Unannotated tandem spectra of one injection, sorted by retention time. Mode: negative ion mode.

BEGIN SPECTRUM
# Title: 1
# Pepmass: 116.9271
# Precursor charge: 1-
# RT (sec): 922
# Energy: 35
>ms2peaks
116.9271 [100%]
99.9244 [23%]
73.0281 [2%]
END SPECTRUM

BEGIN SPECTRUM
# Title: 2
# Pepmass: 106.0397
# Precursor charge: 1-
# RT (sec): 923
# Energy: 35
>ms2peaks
106.0396 [100%]
65.0130 [15%]
64.0179 [7%]
80.9668 [1%]
END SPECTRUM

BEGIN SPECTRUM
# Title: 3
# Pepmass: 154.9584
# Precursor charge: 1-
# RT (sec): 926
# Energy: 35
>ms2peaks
154.9584 [100%]
136.9477 [2%]
136.9902 [1%]
END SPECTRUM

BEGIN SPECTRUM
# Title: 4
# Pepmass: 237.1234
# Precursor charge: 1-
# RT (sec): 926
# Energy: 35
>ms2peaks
237.1236 [100%]
193.1336 [18%]
106.1111 [2%]
END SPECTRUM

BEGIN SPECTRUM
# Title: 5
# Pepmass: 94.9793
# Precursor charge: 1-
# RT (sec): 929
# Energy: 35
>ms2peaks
76.9686 [100%]
94.9792 [55%]
END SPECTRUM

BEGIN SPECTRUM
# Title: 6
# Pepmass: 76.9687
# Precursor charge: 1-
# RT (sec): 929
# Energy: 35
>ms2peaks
76.9686 [100%]
58.9705 [2%]
59.9658 [1%]
59.9839 [1%]
END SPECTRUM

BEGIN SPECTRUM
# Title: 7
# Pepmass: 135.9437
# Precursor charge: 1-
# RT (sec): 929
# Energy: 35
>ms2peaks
109.9406 [100%]
135.9436 [66%]
END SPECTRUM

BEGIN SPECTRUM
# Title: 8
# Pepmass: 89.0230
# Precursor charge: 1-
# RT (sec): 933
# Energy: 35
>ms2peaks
89.0230 [100%]
82.0139 [6%]
53.0070 [5%]
END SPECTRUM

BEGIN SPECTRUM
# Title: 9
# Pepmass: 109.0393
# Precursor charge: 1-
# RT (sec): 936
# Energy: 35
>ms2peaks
52.3540 [100%]
68.0129 [98%]
90.2278 [87%]
55.4380 [86%]
67.8702 [86%]
71.4998 [85%]
56.0985 [79%]
51.4926 [73%]
END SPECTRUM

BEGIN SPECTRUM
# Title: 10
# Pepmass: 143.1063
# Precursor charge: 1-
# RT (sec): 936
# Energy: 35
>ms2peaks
143.1063 [100%]
99.0438 [6%]
101.0705 [4%]
141.1053 [4%]
108.9635 [4%]
END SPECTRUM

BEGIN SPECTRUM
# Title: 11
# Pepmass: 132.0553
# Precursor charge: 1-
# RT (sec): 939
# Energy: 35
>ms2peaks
115.9193 [100%]
115.0023 [15%]
65.0130 [15%]
91.0287 [8%]
93.0418 [8%]
92.0237 [7%]
END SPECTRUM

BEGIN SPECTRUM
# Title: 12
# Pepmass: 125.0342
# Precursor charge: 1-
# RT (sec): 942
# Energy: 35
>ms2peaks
125.0344 [100%]
113.9047 [27%]
102.9578 [23%]
END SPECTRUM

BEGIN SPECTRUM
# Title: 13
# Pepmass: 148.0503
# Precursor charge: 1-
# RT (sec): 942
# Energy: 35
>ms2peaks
121.0281 [100%]
140.3084 [94%]
91.1837 [85%]
106.0397 [85%]
120.5446 [83%]
124.1279 [81%]
76.7030 [81%]
90.4748 [80%]
119.2651 [78%]
74.6730 [78%]
71.2569 [77%]
END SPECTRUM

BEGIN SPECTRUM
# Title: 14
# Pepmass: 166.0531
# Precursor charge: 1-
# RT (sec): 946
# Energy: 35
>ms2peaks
166.0530 [100%]
79.9559 [37%]
80.9638 [3%]
END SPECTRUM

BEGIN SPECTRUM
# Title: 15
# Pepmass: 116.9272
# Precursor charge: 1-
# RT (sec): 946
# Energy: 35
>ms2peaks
116.9271 [100%]
99.9244 [23%]
73.0280 [1%]
END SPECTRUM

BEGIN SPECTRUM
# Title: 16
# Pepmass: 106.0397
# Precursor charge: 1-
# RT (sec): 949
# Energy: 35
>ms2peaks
106.0396 [100%]
65.0131 [14%]
64.0179 [8%]
54.7925 [1%]
74.6120 [1%]
64.1184 [1%]
END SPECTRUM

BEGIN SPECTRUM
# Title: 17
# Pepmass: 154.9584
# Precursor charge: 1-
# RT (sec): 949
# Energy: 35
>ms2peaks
154.9584 [100%]
136.9476 [2%]
76.9687 [1%]
54.0769 [1%]
END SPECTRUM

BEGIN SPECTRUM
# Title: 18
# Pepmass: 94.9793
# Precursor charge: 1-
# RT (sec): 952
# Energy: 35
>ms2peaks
76.9686 [100%]
94.9792 [56%]
END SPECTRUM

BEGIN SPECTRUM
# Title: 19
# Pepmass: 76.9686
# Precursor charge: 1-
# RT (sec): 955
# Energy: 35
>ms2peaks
76.9686 [100%]
58.9705 [2%]
59.9658 [1%]
END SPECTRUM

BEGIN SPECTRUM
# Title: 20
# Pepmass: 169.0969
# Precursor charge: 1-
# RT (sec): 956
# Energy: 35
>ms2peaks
169.0971 [100%]
71.0123 [6%]
125.0959 [5%]
END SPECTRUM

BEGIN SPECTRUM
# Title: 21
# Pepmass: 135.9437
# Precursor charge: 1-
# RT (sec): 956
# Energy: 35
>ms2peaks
109.9406 [100%]
135.9437 [64%]
END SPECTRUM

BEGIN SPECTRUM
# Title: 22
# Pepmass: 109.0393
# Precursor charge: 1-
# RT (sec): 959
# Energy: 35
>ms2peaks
68.0128 [100%]
93.5095 [81%]
107.1433 [76%]
91.7556 [71%]
60.4415 [63%]
57.9322 [60%]
62.1565 [59%]
55.4159 [59%]
END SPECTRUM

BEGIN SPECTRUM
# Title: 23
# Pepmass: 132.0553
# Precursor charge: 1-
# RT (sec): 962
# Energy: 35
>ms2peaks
115.9194 [100%]
91.0289 [22%]
106.0397 [20%]
115.0023 [18%]
65.0130 [9%]
81.0568 [8%]
END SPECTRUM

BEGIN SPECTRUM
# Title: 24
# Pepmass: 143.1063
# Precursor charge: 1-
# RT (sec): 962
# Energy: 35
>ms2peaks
143.1062 [100%]
99.0436 [9%]
63.0381 [3%]
55.9912 [3%]
END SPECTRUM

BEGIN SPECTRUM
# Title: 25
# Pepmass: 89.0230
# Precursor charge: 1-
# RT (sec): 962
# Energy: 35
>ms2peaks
89.0230 [100%]
69.0291 [5%]
67.0911 [5%]
END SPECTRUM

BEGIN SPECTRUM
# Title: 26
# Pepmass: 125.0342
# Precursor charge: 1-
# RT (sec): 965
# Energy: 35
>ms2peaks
125.0342 [100%]
95.4294 [21%]
55.8178 [19%]
END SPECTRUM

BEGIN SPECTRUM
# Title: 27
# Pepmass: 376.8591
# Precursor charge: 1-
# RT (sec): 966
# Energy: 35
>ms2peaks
376.8607 [100%]
166.0532 [50%]
336.8687 [32%]
312.9642 [18%]
53.0628 [14%]
END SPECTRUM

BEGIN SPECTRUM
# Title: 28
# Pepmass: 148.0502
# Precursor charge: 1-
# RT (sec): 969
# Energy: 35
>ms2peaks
81.0447 [100%]
121.0282 [93%]
112.7184 [67%]
123.1785 [59%]
76.9729 [59%]
END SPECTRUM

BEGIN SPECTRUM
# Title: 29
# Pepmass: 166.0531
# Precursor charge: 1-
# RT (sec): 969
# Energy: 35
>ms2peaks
166.0530 [100%]
79.9559 [38%]
80.9637 [4%]
END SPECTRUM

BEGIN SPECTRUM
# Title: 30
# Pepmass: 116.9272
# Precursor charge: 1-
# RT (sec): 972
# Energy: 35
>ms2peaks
116.9271 [100%]
99.9244 [21%]
73.0281 [2%]
END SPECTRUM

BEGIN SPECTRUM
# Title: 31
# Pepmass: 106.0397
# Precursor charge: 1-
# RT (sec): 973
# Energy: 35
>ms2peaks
106.0396 [100%]
65.0131 [13%]
64.0179 [8%]
79.0289 [2%]
END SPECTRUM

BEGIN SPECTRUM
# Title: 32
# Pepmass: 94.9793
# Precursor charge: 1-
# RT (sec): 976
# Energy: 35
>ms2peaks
76.9686 [100%]
94.9793 [56%]
END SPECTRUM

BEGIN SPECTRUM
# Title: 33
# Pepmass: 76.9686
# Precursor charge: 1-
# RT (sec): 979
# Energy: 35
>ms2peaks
76.9686 [100%]
58.9705 [2%]
59.9659 [1%]
59.9838 [1%]
END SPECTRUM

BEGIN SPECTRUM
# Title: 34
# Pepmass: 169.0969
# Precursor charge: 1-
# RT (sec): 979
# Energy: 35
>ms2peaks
169.0971 [100%]
125.0956 [9%]
71.0124 [9%]
140.0711 [4%]
73.0107 [3%]
END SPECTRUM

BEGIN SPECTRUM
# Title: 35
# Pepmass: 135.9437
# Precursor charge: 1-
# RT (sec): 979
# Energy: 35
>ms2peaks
109.9406 [100%]
135.9436 [64%]
END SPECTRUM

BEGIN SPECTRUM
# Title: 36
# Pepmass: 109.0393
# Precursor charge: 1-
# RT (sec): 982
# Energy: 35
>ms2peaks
68.0129 [100%]
102.0129 [47%]
72.9949 [46%]
101.8960 [45%]
83.9032 [44%]
59.9196 [42%]
65.9147 [39%]
END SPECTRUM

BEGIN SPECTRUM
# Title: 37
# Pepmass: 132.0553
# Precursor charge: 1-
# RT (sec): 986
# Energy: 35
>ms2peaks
115.9191 [100%]
91.0287 [26%]
106.0393 [16%]
115.0024 [15%]
68.9941 [12%]
65.0130 [11%]
END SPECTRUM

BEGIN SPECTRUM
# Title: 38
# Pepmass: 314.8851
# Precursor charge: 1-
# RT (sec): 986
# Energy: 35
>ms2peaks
314.8849 [100%]
296.8746 [87%]
274.8922 [8%]
98.8876 [4%]
93.8697 [4%]
88.0689 [4%]
END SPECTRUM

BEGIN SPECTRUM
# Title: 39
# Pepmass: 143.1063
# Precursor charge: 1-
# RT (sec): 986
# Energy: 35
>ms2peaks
143.1062 [100%]
99.0438 [7%]
99.0802 [3%]
71.9770 [3%]
END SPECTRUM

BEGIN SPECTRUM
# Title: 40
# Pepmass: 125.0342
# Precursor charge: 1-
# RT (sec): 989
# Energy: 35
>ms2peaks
125.0348 [100%]
75.9382 [19%]
75.0838 [19%]
65.9973 [19%]
61.9139 [17%]
54.0218 [15%]
END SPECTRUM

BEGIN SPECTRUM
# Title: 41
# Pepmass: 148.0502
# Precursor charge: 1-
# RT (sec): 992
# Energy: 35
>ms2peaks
121.0282 [100%]
81.0445 [87%]
50.0263 [66%]
END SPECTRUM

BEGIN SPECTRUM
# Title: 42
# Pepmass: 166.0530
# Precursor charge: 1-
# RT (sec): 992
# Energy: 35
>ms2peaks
166.0530 [100%]
79.9559 [39%]
80.9637 [4%]
END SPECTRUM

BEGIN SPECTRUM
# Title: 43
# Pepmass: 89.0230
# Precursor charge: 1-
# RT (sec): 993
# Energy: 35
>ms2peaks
89.0229 [100%]
60.1976 [6%]
73.6728 [6%]
65.4891 [6%]
56.8580 [6%]
51.8648 [6%]
58.7069 [5%]
END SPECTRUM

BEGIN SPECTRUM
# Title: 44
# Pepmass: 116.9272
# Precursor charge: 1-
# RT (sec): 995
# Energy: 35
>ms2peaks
116.9271 [100%]
99.9244 [22%]
73.0281 [2%]
END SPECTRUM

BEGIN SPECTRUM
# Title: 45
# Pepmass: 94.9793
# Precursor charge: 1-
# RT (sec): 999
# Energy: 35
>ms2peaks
76.9686 [100%]
94.9793 [60%]
END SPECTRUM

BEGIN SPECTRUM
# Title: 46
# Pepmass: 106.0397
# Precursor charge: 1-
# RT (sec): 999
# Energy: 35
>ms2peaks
106.0397 [100%]
65.0131 [15%]
64.0178 [10%]
79.0287 [1%]
76.0955 [1%]
END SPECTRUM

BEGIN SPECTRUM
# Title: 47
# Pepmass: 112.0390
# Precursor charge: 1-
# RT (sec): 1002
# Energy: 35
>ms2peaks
68.9943 [100%]
94.9789 [18%]
84.9756 [12%]
98.0365 [12%]
79.8907 [11%]
69.9910 [9%]
END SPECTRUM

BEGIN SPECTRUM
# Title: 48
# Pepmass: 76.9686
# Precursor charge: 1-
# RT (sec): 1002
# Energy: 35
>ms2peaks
76.9686 [100%]
58.9706 [3%]
59.9658 [1%]
59.9839 [1%]
END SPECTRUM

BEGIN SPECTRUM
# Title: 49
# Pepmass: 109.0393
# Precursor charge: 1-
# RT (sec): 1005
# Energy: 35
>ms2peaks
68.0127 [100%]
101.0103 [67%]
101.1242 [62%]
97.0870 [59%]
70.0067 [56%]
END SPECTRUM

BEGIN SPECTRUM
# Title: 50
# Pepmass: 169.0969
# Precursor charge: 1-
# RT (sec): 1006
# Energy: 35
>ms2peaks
169.0971 [100%]
125.0955 [13%]
71.0122 [6%]
147.9743 [4%]
62.9879 [3%]
END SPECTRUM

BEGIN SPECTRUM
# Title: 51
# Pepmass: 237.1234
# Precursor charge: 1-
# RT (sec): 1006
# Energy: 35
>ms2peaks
237.1238 [100%]
193.1334 [13%]
151.9327 [3%]
56.0587 [3%]
75.9690 [2%]
END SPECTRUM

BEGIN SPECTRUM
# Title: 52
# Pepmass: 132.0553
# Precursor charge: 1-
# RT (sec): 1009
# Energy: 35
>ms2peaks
115.9191 [100%]
106.0397 [27%]
91.0288 [25%]
115.0021 [22%]
65.0132 [19%]
61.0761 [8%]
END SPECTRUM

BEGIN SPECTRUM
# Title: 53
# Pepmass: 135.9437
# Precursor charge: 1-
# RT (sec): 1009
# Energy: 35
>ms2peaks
109.9407 [100%]
135.9437 [66%]
END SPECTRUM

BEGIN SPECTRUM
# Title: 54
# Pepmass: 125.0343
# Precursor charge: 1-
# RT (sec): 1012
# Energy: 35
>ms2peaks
125.0342 [100%]
71.9973 [29%]
84.0606 [28%]
END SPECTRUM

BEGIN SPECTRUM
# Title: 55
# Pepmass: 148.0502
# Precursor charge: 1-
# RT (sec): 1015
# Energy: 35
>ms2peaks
106.0395 [100%]
140.6996 [57%]
138.0665 [50%]
65.0126 [46%]
139.5829 [43%]
51.0974 [39%]
END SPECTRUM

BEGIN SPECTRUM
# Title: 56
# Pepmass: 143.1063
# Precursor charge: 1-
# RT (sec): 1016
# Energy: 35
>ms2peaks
143.1064 [100%]
99.0437 [4%]
60.0657 [3%]
END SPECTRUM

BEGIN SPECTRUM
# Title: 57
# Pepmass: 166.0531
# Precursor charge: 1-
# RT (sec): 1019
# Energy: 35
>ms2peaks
166.0531 [100%]
79.9559 [39%]
80.9639 [3%]
END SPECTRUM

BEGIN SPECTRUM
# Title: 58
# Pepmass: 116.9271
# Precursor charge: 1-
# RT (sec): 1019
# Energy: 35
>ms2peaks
116.9271 [100%]
99.9244 [23%]
73.0280 [2%]
END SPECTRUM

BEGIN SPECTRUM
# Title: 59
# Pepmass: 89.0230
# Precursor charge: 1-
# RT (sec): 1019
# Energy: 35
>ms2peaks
89.0229 [100%]
57.9873 [5%]
71.0901 [5%]
END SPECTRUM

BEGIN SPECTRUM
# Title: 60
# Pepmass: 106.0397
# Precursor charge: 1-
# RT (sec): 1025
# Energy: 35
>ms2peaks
106.0396 [100%]
65.0131 [15%]
64.0179 [9%]
56.0324 [1%]
END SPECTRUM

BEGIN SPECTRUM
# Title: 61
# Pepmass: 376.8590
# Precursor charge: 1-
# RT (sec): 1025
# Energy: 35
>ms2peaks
376.8590 [100%]
336.8683 [47%]
166.0531 [33%]
267.7331 [27%]
348.9419 [26%]
131.1731 [22%]
361.2504 [22%]
66.0797 [19%]
65.9904 [17%]
END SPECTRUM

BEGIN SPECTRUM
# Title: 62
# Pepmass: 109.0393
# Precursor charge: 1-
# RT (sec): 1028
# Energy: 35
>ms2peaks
68.0129 [100%]
83.0488 [87%]
64.8325 [66%]
106.5885 [60%]
74.5276 [57%]
52.1926 [56%]
70.1329 [54%]
52.3662 [50%]
END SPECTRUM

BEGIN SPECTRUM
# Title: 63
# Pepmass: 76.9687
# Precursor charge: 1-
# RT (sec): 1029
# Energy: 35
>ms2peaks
76.9686 [100%]
58.9705 [3%]
59.9839 [1%]
59.9658 [1%]
END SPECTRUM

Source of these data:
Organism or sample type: Mus musculus
Instrument: Thermo Q Exactive Orbitrap
Material: placenta
Method: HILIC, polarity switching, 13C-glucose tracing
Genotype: wild type
Sample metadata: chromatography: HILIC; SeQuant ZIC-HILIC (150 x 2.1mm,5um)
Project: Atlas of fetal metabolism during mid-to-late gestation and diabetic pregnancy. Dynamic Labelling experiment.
